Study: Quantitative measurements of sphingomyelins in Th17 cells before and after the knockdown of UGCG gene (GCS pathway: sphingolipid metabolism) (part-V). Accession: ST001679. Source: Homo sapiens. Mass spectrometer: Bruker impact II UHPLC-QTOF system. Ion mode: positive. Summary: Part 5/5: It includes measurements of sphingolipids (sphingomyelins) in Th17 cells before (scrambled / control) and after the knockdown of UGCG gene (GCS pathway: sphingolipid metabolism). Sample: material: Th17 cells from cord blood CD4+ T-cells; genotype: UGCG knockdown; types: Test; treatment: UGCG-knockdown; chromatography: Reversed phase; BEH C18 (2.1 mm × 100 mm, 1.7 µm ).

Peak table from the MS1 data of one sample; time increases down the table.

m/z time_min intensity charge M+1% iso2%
832.578 5.95 3.5e3 1 52 -
307.033 5.95 2.0e3 - - -
872.518 5.95 2.0e3 1 60 70
942.535 5.95 1.8e3 1 68 -
633.482 5.95 1.7e3 1 48 -
881.506 5.95 1.6e3 - - -
728.460 5.95 1.4e3 1 55 -
660.489 5.95 1.0e3 - - -
263.099 5.95 9.2e2 - - -
616.460 5.95 8.4e2 - - -
475.413 5.95 8.2e2 - - -
709.492 5.95 8.0e2 - - -
914.489 5.95 7.9e2 - - -
776.459 5.95 7.9e2 - - -
380.335 5.95 7.8e2 - - -
527.433 5.95 7.8e2 - - -
497.393 5.95 7.6e2 - - -
659.499 5.96 1.6e3 - - -
736.579 5.96 1.6e3 1 50 -
520.507 5.96 1.3e3 - - -
574.458 5.96 1.2e3 - - -
538.517 5.96 9.4e2 - - -
306.036 5.96 8.5e2 - - -
549.413 5.96 8.3e2 - - -
670.147 5.96 7.9e2 3 89 -
275.257 5.96 7.7e2 - - -
646.409 5.96 7.6e2 - - -
998.282 5.97 2.8e3 1 92 79
398.434 5.97 1.4e3 - - -
796.581 5.97 1.2e3 1 70 -
558.483 5.97 8.4e2 - - -
615.485 5.97 8.4e2 - - -
528.409 5.97 7.9e2 - - -
681.493 5.97 7.9e2 - - -
554.456 5.97 1.1e3 - - -
565.385 5.97 9.8e2 - - -
431.240 5.97 8.8e2 - - -
432.278 5.97 8.8e2 - - -
750.405 5.97 8.4e2 - - -
784.070 5.97 8.0e2 - - -
657.403 5.98 2.8e3 1 35 45
495.233 5.98 1.0e3 - - -
308.051 5.98 9.6e2 - - -
394.351 5.98 9.6e2 - - -
532.382 5.98 8.5e2 - - -
764.518 5.99 4.4e3 1 52 -
226.951 5.99 1.2e3 - - -
231.891 5.99 1.1e3 - - -
335.044 5.99 1.1e3 - - -
864.636 5.99 1.1e3 1 61 -
412.265 5.99 1.0e3 - - -
623.445 5.99 9.7e2 - - -
655.472 5.99 9.0e2 - - -
384.104 5.99 9.0e2 - - -
386.231 6.00 5.3e3 1 22 -
698.508 6.00 3.3e3 1 45 -
496.229 6.00 1.4e3 - - -
842.413 6.00 1.3e3 1 64 64
818.396 6.00 9.3e2 - - -
565.352 6.00 8.2e2 - - -
593.396 6.00 8.1e2 - - -
762.058 6.00 8.0e2 - - -
615.456 6.00 7.6e2 - - -
715.526 6.00 7.3e2 - - -
834.217 6.01 3.1e3 - - -
835.218 6.01 2.7e3 1 72 47
728.499 6.01 1.6e3 - - -
804.458 6.01 1.2e3 - - -
339.286 6.01 1.0e3 - - -
595.412 6.01 9.4e2 - - -
410.398 6.01 9.1e2 - - -
344.226 6.01 8.8e2 - - -
816.583 6.01 8.3e2 - - -
834.598 6.02 4.3e3 1 52 -
594.241 6.02 2.3e3 1 58 41
712.521 6.02 1.6e3 - - -
244.877 6.02 1.2e3 - - -
787.493 6.02 1.0e3 - - -
655.503 6.02 9.7e2 - - -
513.417 6.02 8.1e2 - - -
832.237 6.02 7.8e2 - - -
385.344 6.02 7.8e2 - - -
806.545 6.03 3.8e3 - - -
790.570 6.03 2.6e3 1 54 -
830.508 6.03 1.8e3 1 78 79
817.190 6.03 1.2e3 1 76 78
428.240 6.03 1.0e3 - - -
569.363 6.03 8.1e2 - - -
920.494 6.03 8.0e2 - - -
713.526 6.03 2.8e3 - - -
810.542 6.03 1.7e3 - - -
563.464 6.03 1.5e3 - - -
793.495 6.03 1.0e3 - - -
878.504 6.03 1.0e3 - - -
904.524 6.03 9.2e2 - - -
391.337 6.03 8.3e2 - - -
745.497 6.03 8.3e2 - - -
601.422 6.03 7.9e2 - - -
951.674 6.03 7.9e2 - - -
393.294 6.03 7.8e2 - - -
551.501 6.04 4.7e3 1 41 -
784.523 6.04 4.1e3 1 58 43
776.558 6.04 2.8e3 1 56 -
523.352 6.04 2.2e3 1 47 -
808.490 6.04 1.7e3 1 54 69
353.298 6.04 1.4e3 - - -
863.544 6.04 1.4e3 - - -
794.502 6.04 1.1e3 - - -
457.270 6.04 9.8e2 - - -
291.054 6.04 8.9e2 - - -
371.259 6.04 7.8e2 - - -
688.517 6.04 7.6e2 - - -
758.508 6.05 4.4e3 1 53 36
773.524 6.05 2.1e3 1 49 -
874.383 6.05 1.2e3 - - -
812.461 6.05 1.2e3 1 60 58
788.492 6.05 1.1e3 - - -
876.383 6.05 1.1e3 - - -
492.400 6.05 1.0e3 - - -
445.119 6.05 7.6e2 - - -
767.509 6.06 3.6e3 - - -
769.504 6.06 2.5e3 - - -
832.578 6.06 2.1e3 - - -
850.417 6.06 2.0e3 1 55 76
835.497 6.06 1.4e3 - - -
590.532 6.06 1.2e3 - - -
834.445 6.06 1.2e3 - - -
371.239 6.06 1.0e3 - - -
879.514 6.06 9.6e2 - - -
830.473 6.06 8.6e2 - - -
593.440 6.06 8.0e2 - - -
786.445 6.07 3.7e3 1 39 53
848.368 6.07 2.8e3 1 50 95
762.480 6.07 2.6e3 1 50 -
508.375 6.07 1.4e3 - - -
852.369 6.07 1.3e3 - - -
368.218 6.07 1.2e3 - - -
852.451 6.07 1.1e3 1 60 -
868.427 6.07 1.0e3 - - -
511.353 6.07 9.6e2 - - -
861.463 6.07 9.4e2 - - -
547.469 6.07 9.1e2 - - -
483.407 6.07 8.3e2 - - -
576.345 6.07 8.3e2 - - -
930.162 6.07 8.1e2 - - -
387.214 6.07 8.0e2 - - -
744.258 6.07 8.0e2 - - -
284.293 6.07 7.5e2 - - -
490.424 6.08 2.7e3 1 44 -
808.428 6.08 2.3e3 1 43 74
806.562 6.08 1.4e3 - - -
583.507 6.08 1.3e3 - - -
771.559 6.08 1.2e3 - - -
484.280 6.08 1.0e3 - - -
844.411 6.08 7.8e2 - - -
705.361 6.08 4.6e3 1 38 55
754.477 6.08 4.0e3 1 43 53
594.425 6.08 2.6e3 1 43 -
798.598 6.08 2.3e3 1 52 -
602.414 6.08 2.1e3 - - -
473.397 6.08 1.7e3 1 43 -
866.485 6.08 1.5e3 - - -
795.506 6.08 1.5e3 - - -
774.249 6.08 1.4e3 1 73 -
733.506 6.08 1.4e3 - - -
838.443 6.08 1.0e3 - - -
485.300 6.08 9.0e2 - - -
761.555 6.08 7.4e2 - - -
911.558 6.09 2.2e3 1 67 -
847.497 6.09 1.9e3 - - -
850.508 6.09 1.9e3 1 49 -
822.465 6.09 1.4e3 1 55 58
578.451 6.09 1.4e3 - - -
889.575 6.09 1.3e3 1 58 -
876.530 6.09 1.1e3 - - -
783.540 6.09 1.1e3 - - -
892.516 6.09 1.0e3 - - -
907.649 6.09 9.2e2 2 129 -
798.503 6.09 8.9e2 - - -
779.509 6.10 5.3e3 - - -
807.557 6.10 3.3e3 1 76 42
875.543 6.10 2.0e3 - - -
861.665 6.10 1.7e3 1 56 -
572.434 6.10 7.4e2 - - -
350.293 6.11 5.5e3 2 48 -
551.404 6.11 2.5e3 1 43 -
535.431 6.11 1.2e3 - - -
579.419 6.11 1.2e3 - - -
929.662 6.11 8.2e2 - - -
825.513 6.11 8.0e2 - - -
838.525 6.12 8.6e2 - - -
672.526 6.12 7.4e2 - - -
814.532 6.13 2.2e3 1 51 -
793.410 6.13 1.9e3 1 45 50
821.440 6.13 1.6e3 - - -
793.360 6.13 1.4e3 1 56 -
822.445 6.13 1.4e3 - - -
530.475 6.13 1.3e3 - - -
823.440 6.13 1.2e3 - - -
734.524 6.13 1.2e3 - - -
807.424 6.13 9.1e2 - - -
521.454 6.13 8.9e2 - - -
818.560 6.13 8.0e2 - - -
703.504 6.13 7.9e2 - - -
635.453 6.13 7.6e2 - - -
726.459 6.13 7.4e2 - - -
1347.865 6.13 5.5e3 1 82 43
785.425 6.13 5.1e3 1 42 -
792.601 6.13 4.0e3 1 60 -
1325.883 6.13 3.9e3 1 86 42
694.494 6.13 3.0e3 1 55 -
707.489 6.13 2.9e3 - - -
833.299 6.13 2.3e3 1 56 91
556.491 6.13 2.3e3 - - -
823.271 6.13 2.0e3 1 46 96
778.550 6.13 1.9e3 1 43 35
1387.802 6.13 1.4e3 1 100 71
702.585 6.13 1.4e3 - - -
663.247 6.13 1.3e3 3 70 -
664.368 6.13 1.2e3 - - -
663.202 6.13 1.1e3 - - -
596.522 6.13 1.1e3 - - -
285.240 6.13 1.0e3 - - -
836.527 6.13 9.9e2 - - -
663.793 6.13 9.7e2 - - -
239.148 6.13 9.5e2 - - -
827.269 6.13 9.5e2 - - -
735.531 6.13 9.3e2 - - -
1075.701 6.13 9.0e2 1 75 -
791.496 6.13 8.2e2 - - -
725.373 6.14 4.9e3 1 56 58
764.532 6.14 2.5e3 1 58 -
848.665 6.14 2.4e3 1 85 -
834.218 6.14 2.3e3 1 82 70
753.420 6.14 1.7e3 1 42 -
495.439 6.14 1.4e3 - - -
763.556 6.14 1.3e3 - - -
972.675 6.14 1.1e3 - - -
862.628 6.14 1.0e3 - - -
663.766 6.14 9.5e2 - - -
663.898 6.14 8.9e2 - - -
837.616 6.15 3.4e3 1 31 -
973.681 6.15 1.2e3 - - -
904.725 6.15 1.0e3 - - -
226.105 6.15 8.9e2 - - -
476.305 6.15 8.6e2 - - -
784.387 6.15 7.8e2 - - -
696.492 6.16 4.5e3 1 42 17
784.429 6.16 4.2e3 - - -
730.535 6.16 3.6e3 1 53 -
572.486 6.16 2.6e3 1 40 -
648.494 6.16 2.5e3 1 37 -
718.473 6.16 1.5e3 1 54 -
762.555 6.16 1.5e3 - - -
885.637 6.16 1.1e3 2 103 -
591.533 6.16 8.6e2 - - -
704.520 6.17 4.4e3 1 45 -
863.626 6.17 1.2e3 2 97 -
242.924 6.17 1.0e3 - - -
212.895 6.17 1.0e3 - - -
628.498 6.17 9.9e2 - - -
363.075 6.17 7.5e2 - - -
766.568 6.18 2.2e3 1 45 -
521.394 6.18 1.4e3 - - -
722.585 6.18 8.3e2 - - -
655.564 6.19 2.9e3 1 48 -
593.416 6.19 2.0e3 - - -
561.447 6.19 1.8e3 - - -
872.518 6.19 1.3e3 1 70 -
294.937 6.19 9.0e2 - - -
375.345 6.19 7.9e2 - - -
563.539 6.19 7.6e2 - - -
549.414 6.19 7.6e2 - - -
577.420 6.19 4.9e3 1 36 -
603.436 6.19 3.0e3 1 52 33
832.579 6.19 2.3e3 1 80 -
694.633 6.19 2.1e3 1 43 -
582.507 6.19 1.7e3 - - -
587.462 6.19 1.5e3 1 42 -
629.452 6.19 1.4e3 - - -
581.560 6.19 9.8e2 - - -
789.764 6.20 4.8e3 - - -
619.431 6.20 2.1e3 1 56 -
635.386 6.20 1.6e3 - - -
508.375 6.20 9.3e2 - - -
387.233 6.20 8.7e2 - - -
637.384 6.20 8.5e2 - - -
302.286 6.20 8.0e2 - - -
368.219 6.20 8.0e2 - - -
655.469 6.20 7.8e2 - - -
598.502 6.21 1.7e3 1 40 -
739.545 6.21 1.6e3 - - -
326.207 6.21 1.0e3 - - -
263.100 6.21 8.5e2 - - -
713.527 6.22 2.3e3 - - -
788.758 6.22 1.3e3 - - -
744.491 6.22 9.2e2 - - -
655.501 6.22 8.0e2 - - -
812.751 6.22 7.7e2 - - -
960.523 6.23 2.7e3 1 52 -
948.417 6.23 1.4e3 - - -
946.417 6.23 1.1e3 - - -
546.507 6.23 1.1e3 - - -
712.526 6.23 7.5e2 - - -
944.552 6.24 4.1e3 1 49 -
922.399 6.24 3.3e3 1 40 52
930.429 6.24 2.9e3 1 48 89
911.557 6.24 2.2e3 1 50 -
792.584 6.24 2.1e3 1 52 -
916.506 6.24 2.1e3 1 59 -
958.475 6.24 1.7e3 - - -
889.571 6.24 1.3e3 1 69 -
932.478 6.24 1.2e3 - - -
592.469 6.24 1.1e3 - - -
676.523 6.24 4.4e3 1 44 -
906.465 6.24 4.1e3 1 53 -
920.401 6.24 2.3e3 1 47 -
896.435 6.24 2.1e3 1 53 107
869.502 6.24 1.9e3 1 57 -
554.513 6.24 1.6e3 - - -
565.420 6.24 1.4e3 - - -
832.526 6.24 1.4e3 1 64 58
761.715 6.24 1.2e3 2 108 -
841.611 6.24 1.1e3 - - -
762.235 6.24 1.1e3 - - -
650.509 6.24 1.1e3 - - -
1003.475 6.24 1.1e3 - - -
608.523 6.24 9.1e2 - - -
693.833 6.24 8.0e2 3 86 -
767.533 6.24 8.0e2 - - -
880.457 6.25 3.7e3 1 53 78
760.215 6.25 2.2e3 2 65 -
760.154 6.25 1.7e3 - - -
812.538 6.25 1.7e3 1 68 -
986.521 6.25 1.6e3 1 62 -
818.635 6.25 1.4e3 1 59 -
402.777 6.25 1.1e3 - - -
760.941 6.26 3.1e3 - - -
796.075 6.26 3.0e3 2 146 -
881.516 6.26 2.9e3 1 80 101
761.423 6.26 2.4e3 1 48 40
950.485 6.26 1.9e3 1 61 -
760.835 6.26 1.9e3 - - -
864.566 6.26 1.9e3 1 51 -
761.006 6.26 1.7e3 - - -
734.327 6.26 1.6e3 2 82 -
761.754 6.26 1.5e3 1 67 -
761.146 6.26 1.5e3 - - -
734.259 6.26 1.4e3 - - -
760.009 6.26 1.4e3 - - -
762.162 6.26 1.3e3 - - -
762.064 6.26 1.3e3 - - -
906.414 6.26 1.3e3 - - -
1004.475 6.26 1.2e3 - - -
762.189 6.26 1.1e3 - - -
763.274 6.26 9.3e2 - - -
937.491 6.26 9.2e2 - - -
1002.498 6.26 9.1e2 - - -
1028.490 6.26 8.9e2 - - -
432.279 6.26 8.5e2 - - -
905.418 6.26 8.3e2 - - -
976.490 6.26 8.2e2 - - -
734.773 6.27 3.7e3 - - -
757.052 6.27 3.3e3 - - -
816.549 6.27 2.5e3 1 52 -
857.499 6.27 2.0e3 1 55 -
856.497 6.27 1.9e3 - - -
760.848 6.27 1.7e3 - - -
761.360 6.27 1.6e3 - - -
734.896 6.27 1.5e3 2 96 -
735.367 6.27 1.4e3 - - -
734.204 6.27 1.3e3 - - -
792.617 6.27 1.2e3 - - -
778.536 6.27 1.1e3 - - -
842.111 6.27 1.1e3 - - -
814.511 6.27 1.0e3 - - -
734.165 6.27 1.0e3 - - -
765.527 6.27 1.0e3 - - -
911.473 6.27 8.7e2 - - -
864.476 6.28 4.6e3 1 50 59
854.449 6.28 2.0e3 - - -
838.552 6.28 1.9e3 1 58 -
855.502 6.28 1.9e3 - - -
307.032 6.28 1.6e3 - - -
856.447 6.28 1.4e3 - - -
890.652 6.28 9.9e2 - - -
788.463 6.28 9.7e2 - - -
748.524 6.29 3.9e3 1 46 -
854.540 6.29 2.2e3 1 51 68
904.415 6.29 1.4e3 - - -
924.470 6.29 1.3e3 - - -
896.387 6.29 1.3e3 - - -
872.421 6.29 1.2e3 - - -
932.471 6.29 1.2e3 - - -
764.498 6.29 1.1e3 - - -
554.456 6.29 9.0e2 - - -
789.468 6.29 8.6e2 - - -
623.459 6.29 8.3e2 - - -
694.464 6.29 8.2e2 - - -
712.286 6.30 5.1e3 1 66 48
